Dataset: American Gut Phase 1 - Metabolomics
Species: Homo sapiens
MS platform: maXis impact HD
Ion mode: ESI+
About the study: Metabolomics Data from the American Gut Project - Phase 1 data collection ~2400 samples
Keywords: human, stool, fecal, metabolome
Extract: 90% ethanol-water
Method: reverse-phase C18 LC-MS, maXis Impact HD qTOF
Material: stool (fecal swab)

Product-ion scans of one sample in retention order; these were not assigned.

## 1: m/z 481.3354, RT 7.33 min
{89.059: 18%; 133.086: 27%; 177.111: 12%; 283.262: 100%; 284.269: 23%}

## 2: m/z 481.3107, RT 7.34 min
{87.043: 4%; 89.059: 24%; 133.085: 26%; 177.113: 11%; 221.138: 4%; 239.236: 4%; 283.263: 93%; 284.266: 13%; 481.306: 100%}

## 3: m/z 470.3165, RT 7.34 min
{89.059: 13%; 95.083: 4%; 97.101: 6%; 144.075: 4%; 239.238: 9%; 243.151: 4%; 283.264: 100%; 284.267: 24%; 470.315: 10%}

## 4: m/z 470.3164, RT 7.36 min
{85.103: 5%; 89.060: 8%; 133.085: 6%; 137.136: 5%; 166.095: 7%; 221.234: 4%; 239.242: 9%; 240.239: 6%; 283.263: 100%; 284.265: 22%; 351.199: 7%; 470.320: 15%}

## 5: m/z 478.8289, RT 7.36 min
{89.061: 18%; 98.985: 6%; 123.120: 7%; 133.087: 13%; 135.118: 6%; 166.091: 5%; 171.166: 7%; 177.112: 6%; 187.148: 4%; 199.169: 8%; 239.241: 8%; 283.262: 100%; 284.263: 9%; 299.709: 5%; 366.337: 4%; 417.296: 4%}

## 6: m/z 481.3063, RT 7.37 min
{85.101: 2%; 87.039: 2%; 89.058: 4%; 109.101: 1%; 133.088: 5%; 137.130: 2%; 168.110: 1%; 199.176: 2%; 232.136: 2%; 239.235: 1%; 283.263: 28%; 284.273: 2%; 470.320: 1%; 479.342: 2%; 481.308: 100%}

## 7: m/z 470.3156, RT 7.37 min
{89.059: 16%; 97.100: 4%; 133.085: 4%; 188.070: 11%; 188.104: 6%; 221.134: 4%; 239.234: 9%; 283.264: 100%; 284.264: 17%; 467.549: 5%; 468.527: 4%}

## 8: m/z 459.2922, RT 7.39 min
{80.051: 2%; 89.060: 7%; 95.086: 6%; 97.102: 3%; 133.087: 10%; 146.094: 3%; 155.097: 2%; 171.137: 4%; 177.112: 3%; 199.128: 2%; 199.169: 3%; 239.238: 3%; 261.228: 2%; 263.158: 2%; 283.264: 47%; 284.266: 5%; 285.266: 3%; 439.344: 3%; 456.286: 3%; 456.796: 2%; 457.368: 2%; 459.296: 100%}

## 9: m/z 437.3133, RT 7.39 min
{83.089: 7%; 89.061: 29%; 98.983: 18%; 109.103: 13%; 123.117: 4%; 133.085: 33%; 155.097: 5%; 163.153: 12%; 177.110: 20%; 239.237: 11%; 251.962: 6%; 283.263: 100%; 284.266: 17%; 315.266: 4%; 318.213: 6%; 353.220: 6%; 366.027: 5%; 377.275: 9%; 393.335: 5%; 417.335: 17%; 422.366: 5%; 435.309: 14%}

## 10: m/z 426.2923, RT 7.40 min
{87.043: 18%; 89.058: 15%; 121.099: 14%; 133.093: 24%; 136.103: 17%; 145.100: 15%; 179.114: 17%; 198.842: 20%; 205.156: 11%; 221.132: 17%; 229.146: 11%; 239.235: 34%; 253.166: 12%; 266.269: 21%; 282.132: 15%; 283.265: 100%; 284.069: 11%; 284.268: 53%; 322.313: 22%; 336.326: 26%; 339.263: 23%; 424.390: 17%}

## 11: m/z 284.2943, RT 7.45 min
{88.074: 11%; 142.093: 11%; 164.147: 12%; 165.125: 14%; 174.964: 10%; 208.887: 21%; 215.261: 13%; 236.872: 9%; 240.234: 14%; 243.241: 10%; 264.244: 11%; 284.297: 100%}

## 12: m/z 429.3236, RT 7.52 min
{85.063: 6%; 87.043: 10%; 109.092: 5%; 133.082: 8%; 165.084: 8%; 185.138: 6%; 195.141: 11%; 223.152: 9%; 255.250: 8%; 283.232: 13%; 283.264: 100%; 284.273: 14%; 285.271: 8%; 301.219: 10%; 309.278: 11%; 414.356: 8%; 427.303: 9%; 429.320: 84%}

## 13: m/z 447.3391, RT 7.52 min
{95.084: 6%; 98.985: 15%; 111.123: 8%; 161.013: 4%; 161.035: 5%; 165.084: 7%; 166.097: 4%; 183.177: 13%; 202.101: 5%; 209.090: 4%; 235.168: 5%; 255.226: 5%; 281.146: 5%; 283.171: 8%; 283.264: 100%; 284.266: 23%; 313.212: 5%; 389.295: 4%; 429.349: 9%; 445.259: 11%}

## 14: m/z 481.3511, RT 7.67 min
{89.061: 3%; 99.030: 3%; 99.118: 4%; 117.089: 3%; 133.085: 3%; 159.945: 3%; 163.105: 3%; 188.105: 4%; 207.071: 4%; 210.121: 3%; 221.138: 3%; 227.915: 3%; 242.277: 3%; 260.106: 3%; 309.255: 3%; 362.229: 4%; 402.359: 3%; 464.335: 2%; 478.321: 3%; 479.328: 5%; 479.354: 8%; 481.353: 100%}

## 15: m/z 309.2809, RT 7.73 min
{87.045: 13%; 97.101: 18%; 99.045: 9%; 109.100: 9%; 115.071: 7%; 135.118: 12%; 151.097: 10%; 192.111: 16%; 262.933: 9%; 269.895: 10%; 273.192: 8%; 307.162: 6%; 309.282: 100%}

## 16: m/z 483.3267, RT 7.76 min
{87.047: 10%; 89.058: 6%; 97.097: 4%; 121.099: 5%; 137.095: 9%; 227.200: 4%; 257.302: 5%; 261.248: 8%; 331.939: 4%; 371.010: 4%; 373.012: 4%; 387.002: 6%; 404.260: 4%; 409.018: 5%; 421.314: 4%; 429.049: 4%; 476.277: 6%; 480.066: 5%; 480.538: 6%; 481.295: 8%; 481.345: 100%; 483.334: 65%}

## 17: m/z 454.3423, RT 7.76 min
{81.070: 13%; 98.988: 17%; 99.079: 11%; 115.112: 11%; 115.999: 14%; 133.086: 13%; 135.082: 11%; 135.115: 29%; 146.082: 11%; 163.150: 16%; 191.183: 11%; 215.044: 13%; 244.217: 14%; 253.195: 12%; 269.154: 13%; 269.229: 26%; 271.240: 14%; 309.268: 13%; 362.265: 11%; 439.312: 16%; 452.519: 14%; 454.345: 100%}

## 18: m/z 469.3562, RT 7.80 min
{109.106: 39%; 121.102: 17%; 135.116: 23%; 136.833: 35%; 159.093: 29%; 161.081: 24%; 178.074: 23%; 187.034: 22%; 188.070: 52%; 189.030: 23%; 205.096: 17%; 227.202: 19%; 257.125: 20%; 260.238: 28%; 283.175: 30%; 300.065: 23%; 347.334: 25%; 407.368: 32%; 451.331: 21%; 466.327: 30%; 466.541: 100%; 467.536: 75%}

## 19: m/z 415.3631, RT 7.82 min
{87.041: 6%; 101.061: 7%; 151.050: 10%; 151.075: 100%; 152.079: 15%; 163.109: 7%; 177.098: 8%; 191.107: 24%; 205.125: 7%; 239.240: 10%; 274.236: 11%; 293.163: 12%; 299.252: 8%; 309.278: 10%; 310.285: 8%; 320.211: 8%; 331.307: 10%; 351.189: 12%; 395.370: 8%; 413.294: 14%; 413.351: 8%; 415.359: 30%}

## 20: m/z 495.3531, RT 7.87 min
{87.042: 4%; 89.059: 25%; 133.085: 27%; 177.112: 8%; 297.276: 5%; 311.295: 100%; 312.297: 22%}

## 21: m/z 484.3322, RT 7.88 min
{85.101: 16%; 89.059: 12%; 101.075: 6%; 109.102: 11%; 131.084: 7%; 144.073: 8%; 183.186: 11%; 210.125: 8%; 221.148: 7%; 225.036: 8%; 227.200: 14%; 228.154: 8%; 232.129: 15%; 265.175: 9%; 267.269: 8%; 311.295: 100%; 312.296: 36%; 347.156: 8%; 382.327: 10%; 481.349: 17%; 482.361: 9%; 482.547: 7%}

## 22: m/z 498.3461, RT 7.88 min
{87.044: 5%; 89.060: 21%; 133.085: 32%; 134.087: 5%; 155.098: 5%; 177.112: 14%; 267.266: 5%; 311.295: 100%; 312.303: 26%; 313.302: 8%; 495.324: 36%; 495.569: 8%; 495.823: 20%}

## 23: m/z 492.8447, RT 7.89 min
{89.061: 16%; 133.087: 17%; 177.112: 10%; 221.138: 5%; 311.294: 100%; 312.297: 21%}

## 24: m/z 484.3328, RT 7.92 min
{85.102: 4%; 87.041: 4%; 89.060: 10%; 111.116: 4%; 123.115: 5%; 133.085: 5%; 144.076: 4%; 267.268: 7%; 311.295: 100%; 312.301: 19%; 313.302: 8%; 351.193: 6%; 481.353: 5%; 481.558: 6%}

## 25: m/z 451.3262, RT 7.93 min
{87.030: 5%; 89.059: 25%; 95.084: 7%; 98.985: 4%; 133.084: 40%; 177.113: 12%; 221.137: 9%; 267.266: 6%; 311.294: 100%; 312.300: 22%}

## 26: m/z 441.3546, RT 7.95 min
{81.066: 4%; 94.076: 4%; 95.087: 3%; 97.103: 4%; 100.120: 3%; 147.116: 5%; 165.031: 3%; 203.127: 4%; 214.167: 3%; 215.152: 5%; 221.151: 4%; 302.918: 5%; 311.297: 15%; 312.306: 6%; 353.349: 3%; 366.317: 4%; 416.697: 4%; 423.357: 5%; 438.358: 3%; 439.222: 4%; 439.505: 4%; 441.359: 100%}

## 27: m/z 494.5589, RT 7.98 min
{111.084: 83%; 115.075: 73%; 124.118: 54%; 140.150: 76%; 154.136: 63%; 157.015: 49%; 170.155: 66%; 221.145: 88%; 255.227: 78%; 264.943: 51%; 275.066: 59%; 289.080: 51%; 311.291: 54%; 312.321: 100%; 317.132: 59%; 347.334: 49%; 371.236: 80%; 375.356: 49%; 410.018: 71%; 429.182: 80%; 432.803: 68%; 439.348: 85%}

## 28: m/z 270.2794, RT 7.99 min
{130.811: 3%; 270.278: 100%}

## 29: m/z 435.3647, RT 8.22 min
{98.984: 100%; 116.994: 11%; 196.975: 7%; 197.018: 8%; 197.117: 4%; 210.990: 5%; 214.989: 7%; 227.210: 5%; 229.005: 7%; 232.990: 5%; 233.149: 5%; 285.051: 4%; 311.293: 11%; 433.303: 11%; 435.369: 5%}

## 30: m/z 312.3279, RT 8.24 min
{139.111: 2%; 144.025: 3%; 147.114: 2%; 159.114: 2%; 161.132: 2%; 179.128: 3%; 193.124: 2%; 213.146: 2%; 293.210: 3%; 309.129: 2%; 310.248: 2%; 310.316: 4%; 312.326: 100%}

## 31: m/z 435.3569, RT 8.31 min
{98.983: 100%; 116.993: 15%; 117.089: 4%; 118.996: 5%; 122.103: 4%; 137.101: 5%; 157.119: 5%; 194.999: 4%; 213.005: 7%; 281.108: 7%; 283.262: 5%; 296.133: 4%; 297.039: 4%; 312.271: 5%; 323.159: 6%; 379.216: 4%; 396.224: 5%; 417.365: 4%; 433.302: 15%}

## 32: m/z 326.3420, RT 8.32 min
{149.134: 8%; 267.288: 11%; 270.148: 5%; 286.285: 8%; 286.318: 7%; 324.141: 10%; 324.291: 10%; 326.345: 100%}

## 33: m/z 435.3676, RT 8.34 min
{98.984: 100%; 109.098: 5%; 116.996: 16%; 125.061: 4%; 157.119: 4%; 191.176: 6%; 197.011: 5%; 229.001: 6%; 267.173: 15%; 393.293: 4%; 433.249: 5%; 433.297: 14%}

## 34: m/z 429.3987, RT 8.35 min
{109.101: 100%; 127.112: 22%; 393.373: 15%}

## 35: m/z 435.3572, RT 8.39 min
{98.984: 100%; 116.993: 12%; 128.116: 5%; 140.008: 5%; 161.132: 5%; 165.092: 8%; 180.945: 4%; 180.983: 5%; 182.991: 5%; 191.088: 5%; 214.009: 5%; 214.986: 8%; 227.201: 4%; 267.091: 6%; 267.181: 8%; 268.171: 5%; 283.265: 5%; 298.121: 6%; 311.297: 4%; 418.333: 5%; 433.295: 5%; 433.371: 8%}

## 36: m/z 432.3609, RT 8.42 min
{81.068: 12%; 98.983: 83%; 121.071: 7%; 135.063: 7%; 135.082: 13%; 141.165: 12%; 145.093: 10%; 151.073: 8%; 152.085: 14%; 164.058: 12%; 164.086: 12%; 165.054: 8%; 182.991: 11%; 189.091: 23%; 191.104: 100%; 194.989: 8%; 213.005: 15%; 229.002: 29%; 414.296: 7%; 415.357: 8%; 417.366: 8%; 430.281: 16%}

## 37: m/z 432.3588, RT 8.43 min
{98.983: 58%; 136.082: 10%; 151.077: 8%; 152.067: 10%; 152.083: 17%; 161.059: 9%; 164.082: 45%; 175.075: 7%; 176.089: 12%; 189.169: 10%; 191.106: 100%; 192.111: 8%; 203.110: 14%; 214.792: 8%; 217.004: 8%; 223.135: 8%; 247.019: 10%; 267.173: 14%; 325.310: 15%; 375.989: 8%; 414.348: 8%; 432.354: 52%}

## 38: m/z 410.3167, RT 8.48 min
{79.052: 12%; 109.103: 17%; 115.076: 11%; 123.118: 15%; 135.080: 12%; 151.077: 35%; 177.090: 12%; 189.089: 19%; 191.108: 16%; 194.139: 12%; 206.129: 10%; 216.114: 10%; 245.166: 12%; 250.046: 11%; 297.263: 10%; 299.240: 13%; 302.992: 14%; 350.193: 10%; 375.180: 13%; 408.195: 10%; 408.334: 19%; 410.318: 100%}

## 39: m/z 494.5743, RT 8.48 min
{89.060: 50%; 98.985: 66%; 111.114: 53%; 117.068: 50%; 132.085: 58%; 133.085: 100%; 133.102: 95%; 134.089: 59%; 147.120: 100%; 155.013: 53%; 187.140: 48%; 202.168: 50%; 203.051: 48%; 213.140: 53%; 250.103: 55%; 251.182: 77%; 253.192: 73%; 267.226: 75%; 435.311: 70%; 439.362: 66%; 491.454: 72%; 492.177: 52%}

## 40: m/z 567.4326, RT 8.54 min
{117.056: 6%; 117.083: 10%; 146.109: 7%; 176.141: 7%; 195.115: 8%; 199.864: 7%; 233.173: 11%; 249.163: 6%; 282.279: 24%; 283.264: 11%; 291.217: 13%; 299.312: 15%; 309.197: 8%; 310.309: 21%; 312.295: 8%; 364.275: 7%; 488.697: 7%; 549.365: 6%; 565.352: 6%; 565.410: 100%; 565.542: 8%; 565.616: 16%}

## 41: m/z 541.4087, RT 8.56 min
{87.046: 27%; 133.085: 6%; 199.133: 8%; 199.163: 5%; 225.044: 6%; 261.169: 5%; 263.233: 5%; 282.284: 8%; 283.280: 12%; 284.271: 7%; 297.300: 6%; 301.063: 11%; 311.293: 11%; 312.303: 6%; 324.796: 5%; 355.138: 5%; 538.367: 5%; 538.540: 8%; 539.400: 6%; 539.430: 5%; 539.871: 5%; 541.406: 100%}

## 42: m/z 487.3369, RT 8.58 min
{87.046: 7%; 95.042: 8%; 166.093: 8%; 169.042: 10%; 187.047: 21%; 234.188: 6%; 249.111: 8%; 263.082: 59%; 270.845: 12%; 283.240: 8%; 293.708: 12%; 319.144: 21%; 349.333: 9%; 375.204: 86%; 376.212: 15%; 393.114: 12%; 431.273: 39%; 432.265: 12%; 441.328: 8%; 470.341: 11%; 485.324: 6%; 487.330: 100%}

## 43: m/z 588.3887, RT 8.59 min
{87.042: 7%; 115.113: 16%; 117.091: 35%; 117.956: 6%; 135.100: 8%; 173.152: 12%; 174.156: 9%; 175.132: 9%; 199.164: 6%; 227.202: 100%; 228.201: 12%; 247.816: 8%; 255.227: 10%; 309.285: 9%; 311.289: 11%; 334.246: 7%; 352.256: 9%; 355.071: 7%; 534.563: 7%; 585.402: 7%; 586.404: 7%; 588.384: 99%}

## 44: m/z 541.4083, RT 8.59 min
{87.043: 23%; 88.034: 6%; 117.063: 8%; 128.070: 7%; 152.152: 9%; 219.138: 7%; 227.208: 25%; 257.264: 6%; 258.166: 12%; 282.287: 22%; 283.278: 16%; 284.295: 6%; 300.309: 7%; 314.300: 7%; 320.210: 6%; 347.149: 6%; 407.300: 8%; 409.764: 9%; 538.262: 12%; 538.374: 7%; 539.512: 8%; 541.410: 100%}

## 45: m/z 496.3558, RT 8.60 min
{98.983: 4%; 131.085: 4%; 133.103: 9%; 143.087: 4%; 159.118: 6%; 175.150: 4%; 183.116: 8%; 185.137: 4%; 199.148: 4%; 255.211: 17%; 343.189: 7%; 421.313: 11%; 481.327: 5%; 494.568: 95%; 496.354: 100%}

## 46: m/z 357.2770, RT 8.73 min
{93.070: 5%; 97.067: 4%; 119.083: 4%; 121.101: 4%; 145.103: 6%; 157.100: 5%; 159.035: 7%; 159.077: 6%; 159.119: 5%; 165.131: 4%; 185.139: 4%; 187.146: 4%; 201.160: 4%; 229.194: 7%; 236.165: 6%; 247.168: 6%; 248.174: 4%; 276.200: 5%; 311.301: 8%; 341.255: 6%; 355.246: 4%; 357.277: 100%}

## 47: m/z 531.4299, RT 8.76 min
{87.043: 14%; 108.087: 12%; 117.088: 29%; 135.100: 8%; 137.109: 10%; 171.134: 12%; 175.135: 11%; 176.138: 11%; 199.167: 82%; 200.169: 8%; 227.201: 100%; 228.202: 7%; 233.145: 9%; 242.280: 7%; 253.195: 8%; 255.210: 8%; 292.209: 8%; 311.300: 18%; 318.128: 9%; 367.270: 15%; 382.234: 10%; 510.499: 8%}

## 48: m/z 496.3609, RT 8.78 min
{121.100: 7%; 162.136: 4%; 173.131: 9%; 255.212: 4%; 421.317: 4%; 437.339: 6%; 494.566: 100%; 496.357: 47%}

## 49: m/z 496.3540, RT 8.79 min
{98.983: 11%; 187.147: 5%; 255.212: 5%; 270.318: 6%; 421.309: 6%; 437.341: 6%; 494.568: 100%; 496.351: 29%}

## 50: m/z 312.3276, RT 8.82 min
{126.144: 15%; 133.085: 7%; 182.098: 11%; 195.113: 8%; 232.213: 8%; 254.174: 6%; 255.120: 7%; 269.116: 9%; 283.167: 7%; 294.316: 14%; 295.246: 8%; 310.146: 9%; 310.306: 5%; 312.327: 100%}

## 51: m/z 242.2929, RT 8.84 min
{85.100: 100%; 224.163: 37%; 226.180: 21%; 240.189: 20%}

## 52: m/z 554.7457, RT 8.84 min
{81.030: 11%; 87.044: 14%; 97.102: 14%; 117.092: 100%; 137.159: 10%; 175.135: 58%; 186.126: 32%; 199.113: 9%; 215.141: 32%; 225.177: 9%; 227.200: 31%; 233.176: 13%; 234.189: 9%; 244.164: 17%; 262.199: 10%; 291.219: 11%; 302.708: 10%; 359.202: 9%; 387.793: 10%; 447.286: 13%; 551.357: 9%; 551.533: 11%}

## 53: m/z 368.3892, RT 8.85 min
{96.085: 4%; 147.116: 9%; 184.161: 4%; 184.191: 4%; 195.172: 4%; 200.200: 10%; 201.170: 4%; 228.228: 11%; 315.316: 5%; 349.323: 14%; 350.316: 4%; 355.069: 5%; 366.233: 3%; 366.370: 5%; 368.391: 100%}

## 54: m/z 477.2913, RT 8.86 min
{98.984: 100%; 116.996: 11%; 267.169: 17%; 268.175: 4%; 365.163: 4%; 421.231: 6%; 435.361: 17%}

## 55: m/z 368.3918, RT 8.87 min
{88.045: 75%; 150.134: 57%; 161.124: 62%; 178.054: 53%; 183.185: 50%; 200.196: 45%; 213.057: 50%; 254.185: 60%; 294.277: 47%; 311.077: 93%; 348.172: 47%; 366.288: 65%; 366.346: 40%; 366.373: 100%; 366.432: 88%}

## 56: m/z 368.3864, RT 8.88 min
{121.100: 81%; 144.135: 100%; 177.061: 86%; 183.183: 86%; 198.151: 56%; 256.269: 58%; 267.001: 61%; 284.293: 69%; 286.263: 72%; 349.314: 47%; 355.072: 86%; 356.073: 50%}

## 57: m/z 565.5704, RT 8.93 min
{86.098: 6%; 99.080: 10%; 117.093: 20%; 146.109: 6%; 175.129: 11%; 222.079: 8%; 233.179: 7%; 282.282: 73%; 283.277: 22%; 284.191: 7%; 299.308: 6%; 300.296: 7%; 309.289: 6%; 309.328: 21%; 310.312: 82%; 311.296: 9%; 327.334: 27%; 349.275: 8%; 562.230: 7%; 562.332: 11%; 563.436: 6%; 565.564: 100%}

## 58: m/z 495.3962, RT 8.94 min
{87.045: 9%; 98.983: 100%; 183.214: 6%; 215.128: 10%; 242.279: 7%; 267.176: 29%; 268.179: 5%; 270.319: 9%; 313.214: 8%; 327.209: 5%; 367.919: 8%; 413.282: 6%; 435.353: 15%; 435.397: 9%; 457.333: 15%; 468.324: 6%; 474.451: 5%; 476.364: 8%; 481.308: 8%; 492.308: 7%; 492.568: 7%; 493.554: 20%}

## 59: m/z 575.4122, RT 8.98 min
{81.031: 55%; 99.082: 26%; 101.094: 13%; 117.093: 78%; 146.114: 23%; 157.101: 18%; 165.168: 14%; 173.120: 17%; 175.132: 100%; 186.124: 82%; 204.155: 19%; 207.147: 15%; 215.143: 25%; 233.174: 44%; 234.169: 16%; 273.180: 14%; 291.220: 22%; 352.246: 23%; 545.363: 18%; 572.430: 14%; 573.351: 23%; 575.415: 46%}

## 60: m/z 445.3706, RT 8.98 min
{85.101: 54%; 107.090: 33%; 139.076: 43%; 139.110: 27%; 153.163: 23%; 157.103: 23%; 175.073: 32%; 184.180: 23%; 210.090: 24%; 227.201: 25%; 241.108: 21%; 245.233: 25%; 277.211: 25%; 289.288: 33%; 291.196: 24%; 327.211: 26%; 359.040: 23%; 427.357: 39%; 429.093: 21%; 442.378: 29%; 443.251: 22%; 443.331: 100%}

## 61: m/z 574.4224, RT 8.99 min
{82.034: 12%; 87.045: 13%; 115.077: 26%; 115.114: 8%; 117.092: 100%; 151.115: 8%; 157.121: 8%; 161.135: 7%; 175.132: 41%; 186.123: 17%; 215.149: 12%; 221.156: 8%; 227.196: 15%; 233.176: 27%; 234.187: 10%; 244.169: 20%; 334.240: 10%; 352.262: 7%; 355.333: 7%; 571.412: 26%; 572.041: 9%; 572.417: 23%}

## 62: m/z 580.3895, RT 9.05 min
{117.089: 41%; 175.135: 20%; 186.124: 14%; 210.114: 11%; 215.144: 18%; 227.205: 11%; 233.176: 10%; 255.231: 36%; 273.193: 13%; 279.231: 11%; 282.280: 20%; 302.209: 22%; 310.312: 15%; 311.305: 16%; 313.281: 11%; 324.291: 19%; 559.469: 11%; 561.494: 11%; 563.542: 18%; 577.938: 13%; 578.389: 12%; 580.389: 100%}

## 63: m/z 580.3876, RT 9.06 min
{87.041: 19%; 89.065: 13%; 133.084: 14%; 137.059: 12%; 175.131: 25%; 197.116: 12%; 227.198: 25%; 255.234: 31%; 273.185: 14%; 282.280: 21%; 283.263: 14%; 310.315: 12%; 311.292: 22%; 324.289: 18%; 344.293: 11%; 349.260: 12%; 352.252: 14%; 413.073: 11%; 559.491: 12%; 564.595: 13%; 577.396: 13%; 580.392: 100%}
